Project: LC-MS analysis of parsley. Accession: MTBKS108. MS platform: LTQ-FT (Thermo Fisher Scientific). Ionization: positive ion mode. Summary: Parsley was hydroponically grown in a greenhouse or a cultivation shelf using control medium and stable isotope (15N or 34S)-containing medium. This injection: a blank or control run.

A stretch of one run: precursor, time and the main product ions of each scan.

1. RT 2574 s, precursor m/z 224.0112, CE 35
BEGIN PEAKS
    m/z 153.0529: 5
    m/z 178.1247: 3
    m/z 179.9694: 3
    m/z 182.9276: 100
    m/z 196.0886: 3
    m/z 200.8717: 5
    m/z 206.1862: 3
    m/z 207.1900: 17
    m/z 208.1982: 5
    m/z 210.0598: 5
END PEAKS

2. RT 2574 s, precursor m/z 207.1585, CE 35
BEGIN PEAKS
    m/z 89.0610: 23
    m/z 133.1062: 54
    m/z 145.0085: 31
    m/z 147.0244: 4
    m/z 149.1094: 4
    m/z 151.0194: 100
    m/z 165.9997: 5
    m/z 189.1721: 12
END PEAKS

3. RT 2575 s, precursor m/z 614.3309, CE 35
BEGIN PEAKS
    m/z 524.4017: 17
    m/z 539.1356: 31
    m/z 555.2601: 23
    m/z 568.0318: 51
    m/z 572.3714: 24
    m/z 585.3529: 44
    m/z 593.3730: 50
    m/z 595.8229: 100
    m/z 596.6412: 32
    m/z 606.5296: 20
END PEAKS

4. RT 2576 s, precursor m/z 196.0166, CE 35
BEGIN PEAKS
    m/z 133.1512: 4
    m/z 138.0164: 100
    m/z 151.1665: 8
    m/z 151.8898: 4
    m/z 154.8853: 74
    m/z 163.1590: 3
    m/z 173.0793: 5
    m/z 177.0157: 3
    m/z 178.1346: 9
END PEAKS

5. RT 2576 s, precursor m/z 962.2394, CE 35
BEGIN PEAKS
    m/z 737.8633: 22
    m/z 856.2622: 20
    m/z 874.7473: 70
    m/z 898.4023: 88
    m/z 909.6281: 29
    m/z 918.5262: 56
    m/z 919.5859: 24
    m/z 933.3829: 22
    m/z 944.8137: 100
    m/z 945.7905: 27
END PEAKS

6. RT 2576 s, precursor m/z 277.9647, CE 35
BEGIN PEAKS
    m/z 191.1801: 5
    m/z 201.1993: 5
    m/z 217.0701: 5
    m/z 231.2247: 6
    m/z 235.1858: 84
    m/z 237.0159: 100
    m/z 249.2678: 6
    m/z 250.0334: 12
    m/z 259.1022: 21
    m/z 260.0958: 20
END PEAKS

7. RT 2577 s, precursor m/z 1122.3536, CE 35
BEGIN PEAKS
    m/z 666.5481: 7
    m/z 778.1444: 27
    m/z 878.2529: 15
    m/z 879.0546: 8
    m/z 890.0487: 29
    m/z 891.2549: 6
    m/z 970.1318: 7
    m/z 990.2288: 100
    m/z 991.3083: 8
    m/z 1090.4375: 7
END PEAKS

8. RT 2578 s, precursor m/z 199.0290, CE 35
BEGIN PEAKS
    m/z 81.0433: 14
    m/z 83.0388: 13
    m/z 93.0219: 10
    m/z 94.9690: 12
    m/z 96.9489: 19
    m/z 100.0342: 10
    m/z 106.9888: 13
    m/z 111.0863: 13
    m/z 121.0196: 11
    m/z 157.9782: 100
END PEAKS

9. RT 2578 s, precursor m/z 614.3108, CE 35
BEGIN PEAKS
    m/z 221.2242: 31
    m/z 250.9329: 40
    m/z 501.1062: 43
    m/z 541.8102: 29
    m/z 568.1010: 55
    m/z 572.8693: 37
    m/z 577.9651: 96
    m/z 595.7835: 100
    m/z 598.6547: 35
    m/z 600.6891: 37
END PEAKS

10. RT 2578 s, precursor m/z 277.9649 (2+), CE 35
BEGIN PEAKS
    m/z 95.1187: 7
    m/z 175.2243: 5
    m/z 233.4167: 10
    m/z 235.2467: 89
    m/z 236.3517: 22
    m/z 237.0466: 100
    m/z 248.8198: 6
    m/z 250.2805: 11
    m/z 259.4381: 23
    m/z 260.1515: 22
END PEAKS

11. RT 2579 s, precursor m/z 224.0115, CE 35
BEGIN PEAKS
    m/z 152.0258: 3
    m/z 153.1002: 5
    m/z 182.8684: 100
    m/z 200.8331: 4
    m/z 207.1924: 15
    m/z 208.0678: 8
END PEAKS

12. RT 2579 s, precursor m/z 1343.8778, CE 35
BEGIN PEAKS
    m/z 1321.5592: 100
END PEAKS

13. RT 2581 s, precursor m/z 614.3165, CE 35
BEGIN PEAKS
    m/z 439.3699: 12
    m/z 487.9446: 36
    m/z 537.3358: 24
    m/z 568.3751: 100
    m/z 572.6606: 14
    m/z 579.1240: 20
    m/z 587.1385: 15
    m/z 595.6630: 85
    m/z 596.6657: 58
    m/z 602.7349: 16
END PEAKS

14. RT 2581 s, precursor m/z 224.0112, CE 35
BEGIN PEAKS
    m/z 152.0793: 7
    m/z 152.9634: 6
    m/z 182.9564: 100
    m/z 200.8427: 9
    m/z 205.2594: 5
    m/z 206.1187: 8
    m/z 207.1662: 14
    m/z 208.1681: 10
END PEAKS

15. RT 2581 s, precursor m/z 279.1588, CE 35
BEGIN PEAKS
    m/z 149.0927: 37
    m/z 166.9971: 43
    m/z 201.1525: 3
    m/z 204.9537: 100
    m/z 237.0352: 4
    m/z 238.0036: 25
    m/z 243.2465: 5
    m/z 251.1810: 5
    m/z 261.2498: 10
END PEAKS

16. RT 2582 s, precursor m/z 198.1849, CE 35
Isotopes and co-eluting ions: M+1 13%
BEGIN PEAKS
    m/z 68.9978: 50
    m/z 81.0378: 61
    m/z 82.9358: 100
    m/z 94.9832: 62
    m/z 96.9711: 93
    m/z 100.0743: 37
    m/z 106.9729: 54
    m/z 121.0945: 56
    m/z 157.0096: 74
    m/z 180.0824: 35
END PEAKS

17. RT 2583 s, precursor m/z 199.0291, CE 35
BEGIN PEAKS
    m/z 68.8902: 8
    m/z 80.9538: 9
    m/z 83.0624: 18
    m/z 93.0175: 8
    m/z 95.0767: 9
    m/z 97.0659: 14
    m/z 106.9653: 10
    m/z 111.0232: 8
    m/z 121.1149: 7
    m/z 157.9277: 100
END PEAKS

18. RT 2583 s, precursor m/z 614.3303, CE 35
BEGIN PEAKS
    m/z 267.0356: 53
    m/z 534.0474: 69
    m/z 540.1255: 69
    m/z 548.9869: 65
    m/z 561.4145: 73
    m/z 567.9379: 87
    m/z 570.9620: 74
    m/z 573.0616: 67
    m/z 596.2271: 80
    m/z 602.8930: 100
END PEAKS

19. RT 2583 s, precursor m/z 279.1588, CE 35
BEGIN PEAKS
    m/z 149.0537: 41
    m/z 166.9951: 37
    m/z 191.0769: 4
    m/z 200.9280: 4
    m/z 204.1394: 13
    m/z 204.8993: 100
    m/z 222.8615: 6
    m/z 233.1377: 5
    m/z 238.0555: 10
    m/z 261.0953: 21
END PEAKS

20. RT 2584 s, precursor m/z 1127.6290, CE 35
BEGIN PEAKS
    m/z 1051.9268: 15
    m/z 1105.1770: 100
END PEAKS

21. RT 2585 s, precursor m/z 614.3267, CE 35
BEGIN PEAKS
    m/z 405.3065: 29
    m/z 465.3874: 18
    m/z 542.0577: 18
    m/z 568.0571: 14
    m/z 572.5353: 42
    m/z 573.2883: 17
    m/z 594.0462: 15
    m/z 595.9661: 100
    m/z 597.0565: 18
    m/z 607.9192: 35
END PEAKS

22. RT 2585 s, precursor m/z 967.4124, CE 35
BEGIN PEAKS
    m/z 519.7091: 22
    m/z 903.7897: 36
    m/z 923.2781: 85
    m/z 923.9642: 13
    m/z 936.0540: 100
    m/z 949.6675: 23
END PEAKS

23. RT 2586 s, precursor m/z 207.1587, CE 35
BEGIN PEAKS
    m/z 89.0113: 22
    m/z 119.0786: 4
    m/z 133.0919: 45
    m/z 145.0555: 26
    m/z 151.0507: 100
    m/z 165.9848: 10
    m/z 179.0659: 4
    m/z 189.0661: 13
END PEAKS

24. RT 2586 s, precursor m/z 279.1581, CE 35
BEGIN PEAKS
    m/z 149.0723: 40
    m/z 167.0049: 35
    m/z 204.8585: 100
    m/z 237.2580: 4
    m/z 238.0085: 11
    m/z 251.0098: 3
    m/z 255.7280: 4
    m/z 260.9992: 16
END PEAKS

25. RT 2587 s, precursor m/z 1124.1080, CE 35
BEGIN PEAKS
    m/z 766.9394: 44
    m/z 879.2456: 52
    m/z 936.2328: 90
    m/z 992.3016: 100
    m/z 1052.5916: 57
    m/z 1062.1715: 13
    m/z 1098.8088: 18
    m/z 1104.4304: 12
END PEAKS

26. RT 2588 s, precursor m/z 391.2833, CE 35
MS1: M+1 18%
BEGIN PEAKS
    m/z 148.9874: 100
    m/z 149.9692: 66
    m/z 166.8963: 20
    m/z 279.0764: 30
    m/z 280.0437: 23
    m/z 329.0457: 15
    m/z 346.3094: 11
    m/z 350.9637: 28
    m/z 370.8052: 11
    m/z 375.2727: 26
END PEAKS

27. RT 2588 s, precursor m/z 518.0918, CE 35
BEGIN PEAKS
    m/z 424.7885: 54
    m/z 430.4847: 49
    m/z 445.0662: 50
    m/z 476.9667: 67
    m/z 487.5195: 46
    m/z 499.4921: 100
    m/z 500.4363: 98
    m/z 501.1408: 78
    m/z 501.7733: 29
    m/z 507.7191: 36
END PEAKS

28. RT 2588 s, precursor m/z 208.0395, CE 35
BEGIN PEAKS
    m/z 138.0169: 10
    m/z 151.1764: 10
    m/z 166.9223: 100
    m/z 184.9116: 27
    m/z 190.0907: 4
END PEAKS

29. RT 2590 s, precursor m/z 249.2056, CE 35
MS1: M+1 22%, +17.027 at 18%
BEGIN PEAKS
    m/z 100.9977: 5
    m/z 115.0205: 29
    m/z 117.0520: 13
    m/z 173.1403: 100
    m/z 175.0188: 10
    m/z 193.0929: 7
    m/z 203.1377: 6
    m/z 221.2076: 3
    m/z 231.1205: 13
END PEAKS

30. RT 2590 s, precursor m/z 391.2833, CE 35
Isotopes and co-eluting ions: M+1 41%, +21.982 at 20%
BEGIN PEAKS
    m/z 149.0033: 100
    m/z 150.0231: 21
    m/z 166.9879: 23
    m/z 261.8991: 5
    m/z 278.9026: 16
    m/z 279.9602: 42
    m/z 367.9525: 9
    m/z 371.3027: 5
    m/z 373.8768: 6
    m/z 375.0528: 16
END PEAKS

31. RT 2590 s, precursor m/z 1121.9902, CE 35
BEGIN PEAKS
    m/z 778.3005: 15
    m/z 858.0970: 7
    m/z 870.4136: 6
    m/z 878.2213: 29
    m/z 879.0013: 6
    m/z 890.0581: 34
    m/z 990.0867: 100
    m/z 991.2826: 9
    m/z 1013.7994: 6
    m/z 1036.7927: 6
END PEAKS

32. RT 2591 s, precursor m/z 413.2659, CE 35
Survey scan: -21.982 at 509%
BEGIN PEAKS
    m/z 165.1116: 8
    m/z 181.0433: 8
    m/z 262.9145: 6
    m/z 270.7611: 12
    m/z 301.2349: 100
    m/z 367.3419: 16
    m/z 371.9822: 7
    m/z 373.0670: 29
    m/z 389.8558: 7
    m/z 391.0008: 8
END PEAKS

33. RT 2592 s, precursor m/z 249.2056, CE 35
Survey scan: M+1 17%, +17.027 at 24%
BEGIN PEAKS
    m/z 100.9286: 4
    m/z 116.9524: 17
    m/z 173.1148: 100
    m/z 175.0022: 11
    m/z 193.0519: 4
    m/z 231.0061: 11
END PEAKS

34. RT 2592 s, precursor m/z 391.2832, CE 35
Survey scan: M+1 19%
BEGIN PEAKS
    m/z 148.9503: 100
    m/z 150.1018: 27
    m/z 166.9408: 25
    m/z 168.0398: 14
    m/z 279.0372: 23
    m/z 279.9051: 11
    m/z 329.2671: 17
    m/z 350.8551: 7
    m/z 374.2284: 17
    m/z 375.1296: 10
END PEAKS

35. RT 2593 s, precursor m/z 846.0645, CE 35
BEGIN PEAKS
    m/z 359.0137: 49
    m/z 636.1577: 15
    m/z 640.8403: 88
    m/z 768.8747: 28
    m/z 803.2492: 29
    m/z 808.3926: 67
    m/z 820.9064: 59
    m/z 825.9551: 26
    m/z 828.2753: 100
    m/z 831.9960: 16
END PEAKS

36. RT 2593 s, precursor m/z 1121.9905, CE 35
BEGIN PEAKS
    m/z 667.1522: 5
    m/z 678.3390: 5
    m/z 766.3076: 15
    m/z 767.2152: 13
    m/z 777.8954: 12
    m/z 779.1942: 8
    m/z 878.2373: 35
    m/z 890.0862: 42
    m/z 990.1750: 100
    m/z 991.1824: 20
END PEAKS

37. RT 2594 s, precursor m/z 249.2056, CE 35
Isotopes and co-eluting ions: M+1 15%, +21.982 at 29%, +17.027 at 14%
BEGIN PEAKS
    m/z 100.8664: 5
    m/z 115.0195: 20
    m/z 116.9531: 12
    m/z 172.9710: 100
    m/z 174.9508: 7
    m/z 231.0880: 11
END PEAKS

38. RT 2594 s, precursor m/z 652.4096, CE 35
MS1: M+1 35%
BEGIN PEAKS
    m/z 221.0916: 8
    m/z 547.3788: 5
    m/z 604.8513: 3
    m/z 627.1498: 4
    m/z 635.2354: 100
    m/z 639.1610: 3
END PEAKS

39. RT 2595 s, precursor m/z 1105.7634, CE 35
BEGIN PEAKS
    m/z 677.4811: 92
    m/z 1062.2861: 100
END PEAKS

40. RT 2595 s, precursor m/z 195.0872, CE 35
BEGIN PEAKS
    m/z 89.0407: 9
    m/z 133.0571: 11
    m/z 137.9768: 100
    m/z 151.0594: 7
    m/z 153.9878: 5
    m/z 177.1516: 12
END PEAKS

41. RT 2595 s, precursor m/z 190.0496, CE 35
BEGIN PEAKS
    m/z 134.1343: 5
    m/z 144.9468: 6
    m/z 148.1115: 6
    m/z 148.9358: 100
    m/z 165.1131: 4
    m/z 166.9616: 10
    m/z 171.8951: 43
END PEAKS

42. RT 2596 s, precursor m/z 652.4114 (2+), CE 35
BEGIN PEAKS
    m/z 353.1490: 4
    m/z 619.9594: 4
    m/z 635.3726: 100
END PEAKS

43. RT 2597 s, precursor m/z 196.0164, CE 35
BEGIN PEAKS
    m/z 137.9677: 95
    m/z 139.0676: 12
    m/z 150.9447: 3
    m/z 151.9538: 8
    m/z 154.8407: 100
    m/z 176.9996: 5
    m/z 178.1482: 7
END PEAKS

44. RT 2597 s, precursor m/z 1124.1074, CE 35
BEGIN PEAKS
    m/z 767.3568: 64
    m/z 879.1388: 55
    m/z 890.0787: 58
    m/z 892.1246: 84
    m/z 991.1528: 78
    m/z 992.1285: 52
    m/z 1001.6748: 82
    m/z 1013.6859: 48
    m/z 1030.2698: 100
    m/z 1098.7747: 62
END PEAKS

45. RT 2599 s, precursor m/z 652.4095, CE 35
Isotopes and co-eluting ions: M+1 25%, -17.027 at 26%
BEGIN PEAKS
    m/z 635.3292: 100
END PEAKS

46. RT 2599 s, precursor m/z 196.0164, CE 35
BEGIN PEAKS
    m/z 138.0365: 100
    m/z 139.0805: 18
    m/z 151.0510: 4
    m/z 151.9368: 5
    m/z 154.9116: 81
    m/z 177.1429: 5
    m/z 178.0311: 5
END PEAKS

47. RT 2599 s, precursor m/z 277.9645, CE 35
BEGIN PEAKS
    m/z 193.1251: 4
    m/z 211.1536: 4
    m/z 235.1988: 88
    m/z 236.8512: 100
    m/z 248.1031: 6
    m/z 249.2315: 4
    m/z 254.9474: 4
    m/z 259.0378: 17
    m/z 260.1635: 26
    m/z 264.7261: 8
END PEAKS

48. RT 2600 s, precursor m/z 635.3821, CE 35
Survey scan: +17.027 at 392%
BEGIN PEAKS
    m/z 220.8440: 75
    m/z 283.0758: 62
    m/z 408.9065: 35
    m/z 529.2921: 67
    m/z 591.3087: 92
    m/z 605.5522: 94
    m/z 617.4598: 100
    m/z 618.2139: 82
    m/z 620.9533: 70
    m/z 632.7211: 54
END PEAKS

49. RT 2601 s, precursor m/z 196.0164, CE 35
BEGIN PEAKS
    m/z 111.0328: 3
    m/z 137.9899: 100
    m/z 139.1343: 22
    m/z 151.0004: 5
    m/z 152.0450: 9
    m/z 154.9168: 76
    m/z 177.1153: 4
    m/z 178.1197: 6
END PEAKS

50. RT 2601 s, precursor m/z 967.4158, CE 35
BEGIN PEAKS
    m/z 904.7430: 15
    m/z 907.0165: 16
    m/z 908.8935: 74
    m/z 920.7237: 38
    m/z 924.6201: 31
    m/z 930.4983: 78
    m/z 934.5288: 16
    m/z 949.2193: 100
    m/z 957.6440: 37
END PEAKS

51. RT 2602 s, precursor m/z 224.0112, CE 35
BEGIN PEAKS
    m/z 153.1166: 8
    m/z 182.9480: 100
    m/z 200.7870: 5
    m/z 207.1164: 20
    m/z 207.9998: 8
END PEAKS

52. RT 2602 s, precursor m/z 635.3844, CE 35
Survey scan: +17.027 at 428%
BEGIN PEAKS
    m/z 311.1492: 24
    m/z 397.3634: 63
    m/z 439.0460: 33
    m/z 551.1592: 22
    m/z 591.9863: 39
    m/z 597.1396: 25
    m/z 602.8665: 44
    m/z 604.5069: 25
    m/z 616.7598: 35
    m/z 617.7853: 100
END PEAKS

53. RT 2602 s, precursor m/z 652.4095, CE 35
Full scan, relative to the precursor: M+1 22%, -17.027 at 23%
BEGIN PEAKS
    m/z 353.2223: 4
    m/z 547.4545: 4
    m/z 635.3512: 100
    m/z 636.3890: 28
END PEAKS

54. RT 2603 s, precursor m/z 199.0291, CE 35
BEGIN PEAKS
    m/z 68.9672: 10
    m/z 81.0077: 11
    m/z 83.0871: 20
    m/z 93.0259: 7
    m/z 95.0558: 10
    m/z 96.8865: 22
    m/z 107.0081: 11
    m/z 111.0951: 9
    m/z 121.0328: 9
    m/z 157.9035: 100
END PEAKS

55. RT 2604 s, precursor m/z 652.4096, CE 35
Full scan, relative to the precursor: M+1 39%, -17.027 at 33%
BEGIN PEAKS
    m/z 353.0997: 4
    m/z 441.1542: 5
    m/z 591.3093: 3
    m/z 617.1410: 3
    m/z 635.3865: 100
    m/z 636.4572: 26
END PEAKS

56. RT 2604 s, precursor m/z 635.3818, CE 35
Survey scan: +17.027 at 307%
BEGIN PEAKS
    m/z 243.2528: 27
    m/z 459.4200: 32
    m/z 563.1934: 37
    m/z 564.4868: 70
    m/z 572.9159: 46
    m/z 576.0462: 32
    m/z 591.5165: 44
    m/z 594.1017: 29
    m/z 599.6215: 100
    m/z 617.2379: 71
END PEAKS

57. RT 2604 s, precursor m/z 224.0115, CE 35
BEGIN PEAKS
    m/z 152.0556: 8
    m/z 153.1042: 10
    m/z 165.1263: 5
    m/z 180.0095: 5
    m/z 182.9520: 100
    m/z 196.0557: 5
    m/z 200.9102: 7
    m/z 205.2232: 5
    m/z 206.1861: 9
    m/z 207.0393: 24
END PEAKS

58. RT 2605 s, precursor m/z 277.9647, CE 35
BEGIN PEAKS
    m/z 122.9753: 3
    m/z 174.9431: 4
    m/z 192.9561: 6
    m/z 227.2881: 4
    m/z 231.2413: 5
    m/z 235.1606: 90
    m/z 236.2511: 24
    m/z 237.0079: 100
    m/z 254.9690: 5
    m/z 260.3008: 16
END PEAKS

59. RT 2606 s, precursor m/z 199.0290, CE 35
BEGIN PEAKS
    m/z 69.0317: 11
    m/z 81.0168: 9
    m/z 82.9792: 16
    m/z 93.0215: 8
    m/z 95.0070: 10
    m/z 97.1110: 17
    m/z 107.0832: 10
    m/z 111.0464: 7
    m/z 121.0744: 11
    m/z 158.0005: 100
END PEAKS

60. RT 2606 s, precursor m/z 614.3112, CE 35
BEGIN PEAKS
    m/z 285.1211: 16
    m/z 320.6651: 24
    m/z 421.1359: 19
    m/z 510.0441: 11
    m/z 541.9833: 12
    m/z 568.0643: 15
    m/z 569.2960: 26
    m/z 578.0024: 20
    m/z 587.5583: 10
    m/z 596.0660: 100
END PEAKS

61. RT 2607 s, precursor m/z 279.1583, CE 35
BEGIN PEAKS
    m/z 149.0582: 20
    m/z 167.0098: 28
    m/z 201.2534: 4
    m/z 204.8788: 100
    m/z 237.2316: 4
    m/z 238.0439: 8
    m/z 261.2519: 10
END PEAKS

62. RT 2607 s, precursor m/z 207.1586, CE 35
BEGIN PEAKS
    m/z 88.9867: 16
    m/z 118.9636: 3
    m/z 133.0543: 52
    m/z 145.0198: 33
    m/z 151.0834: 100
    m/z 166.0107: 11
    m/z 189.0743: 11
END PEAKS

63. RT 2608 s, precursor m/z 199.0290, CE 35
BEGIN PEAKS
    m/z 69.0191: 8
    m/z 81.0476: 8
    m/z 82.9659: 17
    m/z 93.0126: 10
    m/z 95.0768: 10
    m/z 96.9164: 19
    m/z 107.0588: 10
    m/z 111.1416: 9
    m/z 121.0294: 11
    m/z 157.9986: 100
END PEAKS

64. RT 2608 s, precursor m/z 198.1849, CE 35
BEGIN PEAKS
    m/z 68.9880: 57
    m/z 80.9793: 64
    m/z 82.9801: 100
    m/z 93.0237: 43
    m/z 95.0104: 55
    m/z 96.9764: 76
    m/z 107.0427: 59
    m/z 110.9890: 42
    m/z 121.0912: 59
    m/z 157.0002: 56
END PEAKS

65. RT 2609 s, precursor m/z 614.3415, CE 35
BEGIN PEAKS
    m/z 356.2751: 13
    m/z 551.4618: 13
    m/z 554.5208: 15
    m/z 568.9725: 13
    m/z 569.6494: 26
    m/z 577.5267: 13
    m/z 585.9787: 14
    m/z 593.3196: 18
    m/z 596.0087: 100
    m/z 605.2338: 13
END PEAKS

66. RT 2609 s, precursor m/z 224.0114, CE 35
BEGIN PEAKS
    m/z 153.0365: 10
    m/z 178.0898: 4
    m/z 182.9521: 100
    m/z 196.1441: 3
    m/z 200.7658: 10
    m/z 206.0815: 5
    m/z 207.0547: 21
    m/z 208.1629: 6
END PEAKS

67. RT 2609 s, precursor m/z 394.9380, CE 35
BEGIN PEAKS
    m/z 149.1086: 17
    m/z 214.9925: 17
    m/z 295.1853: 33
    m/z 334.4100: 46
    m/z 335.1602: 25
    m/z 354.1552: 26
    m/z 358.3297: 24
    m/z 376.4356: 32
    m/z 377.3085: 100
    m/z 385.2625: 18
END PEAKS

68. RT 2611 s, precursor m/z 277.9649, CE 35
BEGIN PEAKS
    m/z 189.9604: 5
    m/z 231.1284: 8
    m/z 235.2335: 70
    m/z 237.0819: 100
    m/z 249.2347: 5
    m/z 254.1967: 8
    m/z 260.2503: 11
    m/z 261.0508: 8
    m/z 265.0638: 5
    m/z 270.3176: 7
END PEAKS

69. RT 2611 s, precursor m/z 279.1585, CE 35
BEGIN PEAKS
    m/z 149.0227: 45
    m/z 166.9695: 38
    m/z 204.9808: 100
    m/z 233.2025: 3
    m/z 234.9351: 4
    m/z 236.1535: 3
    m/z 237.8862: 19
    m/z 243.0777: 3
    m/z 261.0911: 13
END PEAKS

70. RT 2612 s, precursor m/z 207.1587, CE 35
BEGIN PEAKS
    m/z 88.9616: 22
    m/z 133.0574: 56
    m/z 145.0110: 36
    m/z 149.0074: 3
    m/z 151.0201: 100
    m/z 164.9889: 3
    m/z 166.0173: 12
    m/z 189.1776: 12
END PEAKS

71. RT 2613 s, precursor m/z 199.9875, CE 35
BEGIN PEAKS
    m/z 158.8841: 100
END PEAKS

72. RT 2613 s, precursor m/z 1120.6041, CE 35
BEGIN PEAKS
    m/z 879.2272: 49
    m/z 970.2876: 24
    m/z 1058.5854: 90
    m/z 1084.3184: 100
    m/z 1095.0107: 30
    m/z 1102.5403: 62
    m/z 1105.7600: 41
END PEAKS

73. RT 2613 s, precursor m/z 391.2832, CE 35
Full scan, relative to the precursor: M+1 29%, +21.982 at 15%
BEGIN PEAKS
    m/z 148.9412: 75
    m/z 149.9116: 100
    m/z 167.0598: 24
    m/z 168.0887: 16
    m/z 279.8802: 33
    m/z 349.0961: 12
    m/z 350.9943: 22
    m/z 356.0091: 15
    m/z 363.1289: 9
    m/z 373.9878: 9
END PEAKS

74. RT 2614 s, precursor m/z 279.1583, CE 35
BEGIN PEAKS
    m/z 149.0302: 46
    m/z 166.9020: 40
    m/z 193.0081: 4
    m/z 201.0314: 8
    m/z 204.1872: 10
    m/z 204.9212: 100
    m/z 235.1200: 3
    m/z 237.1049: 8
    m/z 237.9845: 23
    m/z 255.7994: 6
END PEAKS

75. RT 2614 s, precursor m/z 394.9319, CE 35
BEGIN PEAKS
    m/z 267.1716: 24
    m/z 310.8627: 27
    m/z 340.4066: 24
    m/z 350.9325: 46
    m/z 353.0735: 28
    m/z 353.8614: 27
    m/z 373.2656: 38
    m/z 376.1113: 100
    m/z 376.9861: 55
    m/z 379.3628: 35
END PEAKS

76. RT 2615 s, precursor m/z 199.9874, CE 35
BEGIN PEAKS
    m/z 158.8738: 100
END PEAKS

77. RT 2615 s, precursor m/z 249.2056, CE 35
BEGIN PEAKS
    m/z 100.9650: 4
    m/z 115.0475: 24
    m/z 116.9996: 9
    m/z 173.0632: 100
    m/z 174.9554: 8
    m/z 208.0618: 5
    m/z 231.2294: 7
END PEAKS

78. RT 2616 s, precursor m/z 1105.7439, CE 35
BEGIN PEAKS
    m/z 949.9020: 100
    m/z 1028.8995: 15
    m/z 1045.4697: 75
    m/z 1069.8181: 56
END PEAKS

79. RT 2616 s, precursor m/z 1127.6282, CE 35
BEGIN PEAKS
    m/z 1071.7599: 26
    m/z 1079.8691: 100
    m/z 1083.9067: 57
    m/z 1111.1602: 33
END PEAKS

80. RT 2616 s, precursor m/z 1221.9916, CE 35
BEGIN PEAKS
    m/z 867.2246: 7
    m/z 878.1021: 28
    m/z 890.2292: 19
    m/z 891.3041: 7
    m/z 978.1570: 24
    m/z 979.0818: 7
    m/z 990.1959: 55
    m/z 991.2245: 18
    m/z 1090.0082: 100
    m/z 1091.2263: 17
END PEAKS

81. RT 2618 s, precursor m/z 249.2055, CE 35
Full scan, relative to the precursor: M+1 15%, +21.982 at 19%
BEGIN PEAKS
    m/z 101.0063: 7
    m/z 115.0355: 29
    m/z 117.0009: 10
    m/z 173.0141: 100
    m/z 175.0407: 10
    m/z 193.0457: 3
    m/z 203.1218: 4
    m/z 207.9295: 4
    m/z 231.1726: 14
END PEAKS

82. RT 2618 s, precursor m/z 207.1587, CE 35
BEGIN PEAKS
    m/z 89.0102: 26
    m/z 133.0501: 53
    m/z 144.9586: 30
    m/z 148.9677: 4
    m/z 151.0346: 100
    m/z 161.0730: 4
    m/z 165.9322: 8
    m/z 179.1210: 5
    m/z 189.1685: 8
END PEAKS

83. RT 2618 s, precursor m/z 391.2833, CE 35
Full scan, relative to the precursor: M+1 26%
BEGIN PEAKS
    m/z 148.9511: 100
    m/z 150.0154: 63
    m/z 166.9396: 33
    m/z 167.8115: 11
    m/z 278.9174: 13
    m/z 310.9858: 19
    m/z 328.9417: 15
    m/z 350.9659: 21
    m/z 363.3742: 13
    m/z 374.0774: 22
END PEAKS

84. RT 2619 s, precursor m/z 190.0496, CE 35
BEGIN PEAKS
    m/z 144.8777: 5
    m/z 146.0188: 5
    m/z 148.9980: 100
    m/z 157.9559: 4
    m/z 159.9658: 4
    m/z 162.0255: 4
    m/z 166.8913: 15
    m/z 171.9798: 45
    m/z 178.0830: 5
END PEAKS

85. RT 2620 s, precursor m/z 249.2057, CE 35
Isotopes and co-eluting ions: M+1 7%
BEGIN PEAKS
    m/z 114.9548: 34
    m/z 117.0194: 9
    m/z 172.9550: 100
    m/z 174.9422: 12
    m/z 193.1679: 4
    m/z 231.2058: 8
END PEAKS

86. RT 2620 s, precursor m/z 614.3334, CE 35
BEGIN PEAKS
    m/z 488.1596: 49
    m/z 495.5450: 36
    m/z 539.6592: 37
    m/z 555.4581: 49
    m/z 568.9966: 50
    m/z 571.2838: 78
    m/z 577.8741: 87
    m/z 594.2922: 53
    m/z 595.7073: 41
    m/z 596.6379: 100
END PEAKS

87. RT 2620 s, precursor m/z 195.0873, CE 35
BEGIN PEAKS
    m/z 88.9206: 7
    m/z 133.0589: 7
    m/z 138.0517: 100
    m/z 151.1648: 3
    m/z 153.8822: 5
    m/z 177.1340: 9
END PEAKS

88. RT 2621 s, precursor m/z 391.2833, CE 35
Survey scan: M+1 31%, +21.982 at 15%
BEGIN PEAKS
    m/z 149.0468: 100
    m/z 150.0073: 70
    m/z 166.9325: 10
    m/z 168.0664: 9
    m/z 275.7141: 7
    m/z 278.8676: 9
    m/z 280.0200: 13
    m/z 329.1001: 9
    m/z 350.8566: 17
    m/z 374.2392: 11
END PEAKS

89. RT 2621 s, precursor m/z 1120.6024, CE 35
BEGIN PEAKS
    m/z 693.4278: 22
    m/z 990.2050: 17
    m/z 1071.7026: 100
    m/z 1103.2224: 39
END PEAKS

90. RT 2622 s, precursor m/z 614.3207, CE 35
BEGIN PEAKS
    m/z 440.0356: 17
    m/z 469.1224: 13
    m/z 500.9782: 14
    m/z 507.0311: 26
    m/z 539.2114: 13
    m/z 568.1805: 100
    m/z 569.1964: 18
    m/z 578.1838: 24
    m/z 595.9724: 25
    m/z 604.8480: 23
END PEAKS

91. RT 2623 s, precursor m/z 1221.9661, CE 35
BEGIN PEAKS
    m/z 646.0840: 4
    m/z 778.2302: 7
    m/z 865.9779: 7
    m/z 878.2272: 26
    m/z 890.2524: 15
    m/z 978.0890: 33
    m/z 979.1372: 8
    m/z 990.0695: 66
    m/z 1090.1938: 100
    m/z 1091.1534: 9
END PEAKS

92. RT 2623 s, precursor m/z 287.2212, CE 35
BEGIN PEAKS
    m/z 161.0591: 8
    m/z 163.2077: 9
    m/z 168.9758: 10
    m/z 174.8395: 15
    m/z 187.0319: 13
    m/z 225.0458: 8
    m/z 231.1421: 11
    m/z 241.1588: 10
    m/z 246.0728: 100
    m/z 269.3053: 71
END PEAKS

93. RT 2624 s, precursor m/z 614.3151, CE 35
BEGIN PEAKS
    m/z 400.1819: 34
    m/z 483.7696: 26
    m/z 510.2330: 43
    m/z 568.0333: 52
    m/z 570.6061: 54
    m/z 573.3542: 85
    m/z 586.6943: 42
    m/z 587.5211: 62
    m/z 596.0121: 100
    m/z 596.9696: 91
END PEAKS

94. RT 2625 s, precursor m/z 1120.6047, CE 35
BEGIN PEAKS
    m/z 666.2988: 10
    m/z 678.9277: 28
    m/z 889.9875: 28
    m/z 979.5824: 36
    m/z 990.3992: 100
    m/z 1084.7418: 28
    m/z 1093.8094: 24
END PEAKS

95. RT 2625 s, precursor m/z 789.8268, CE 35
BEGIN PEAKS
    m/z 310.2971: 37
    m/z 710.7620: 100
    m/z 730.0405: 17
    m/z 762.8337: 15
    m/z 769.7282: 13
    m/z 771.3364: 80
    m/z 771.9523: 42
    m/z 772.7001: 55
    m/z 784.7983: 28
END PEAKS

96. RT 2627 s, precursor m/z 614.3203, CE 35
BEGIN PEAKS
    m/z 277.0093: 24
    m/z 358.0914: 16
    m/z 371.8481: 25
    m/z 417.0165: 21
    m/z 572.8502: 37
    m/z 579.2591: 18
    m/z 587.1015: 23
    m/z 595.5279: 42
    m/z 596.5566: 100
    m/z 598.8001: 16
END PEAKS

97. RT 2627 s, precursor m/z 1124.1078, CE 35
BEGIN PEAKS
    m/z 688.2419: 31
    m/z 778.9733: 37
    m/z 790.1477: 20
    m/z 990.0928: 36
    m/z 992.3574: 100
    m/z 1009.1478: 98
    m/z 1082.4290: 86
    m/z 1105.9055: 65
END PEAKS

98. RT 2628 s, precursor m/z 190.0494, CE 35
BEGIN PEAKS
    m/z 145.0290: 6
    m/z 148.9536: 100
    m/z 162.0702: 4
    m/z 171.9893: 21
END PEAKS

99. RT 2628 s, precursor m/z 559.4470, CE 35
BEGIN PEAKS
    m/z 450.9489: 11
    m/z 479.4833: 19
    m/z 487.8618: 14
    m/z 512.8671: 28
    m/z 517.9431: 27
    m/z 519.5706: 42
    m/z 540.9570: 100
    m/z 542.1320: 40
    m/z 543.8026: 30
    m/z 544.8887: 17
END PEAKS

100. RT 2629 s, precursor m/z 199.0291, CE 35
BEGIN PEAKS
    m/z 68.9795: 10
    m/z 81.0105: 11
    m/z 82.9586: 15
    m/z 93.0242: 9
    m/z 97.0413: 17
    m/z 106.9790: 9
    m/z 111.0605: 7
    m/z 114.0234: 7
    m/z 121.0638: 10
    m/z 157.9851: 100
END PEAKS
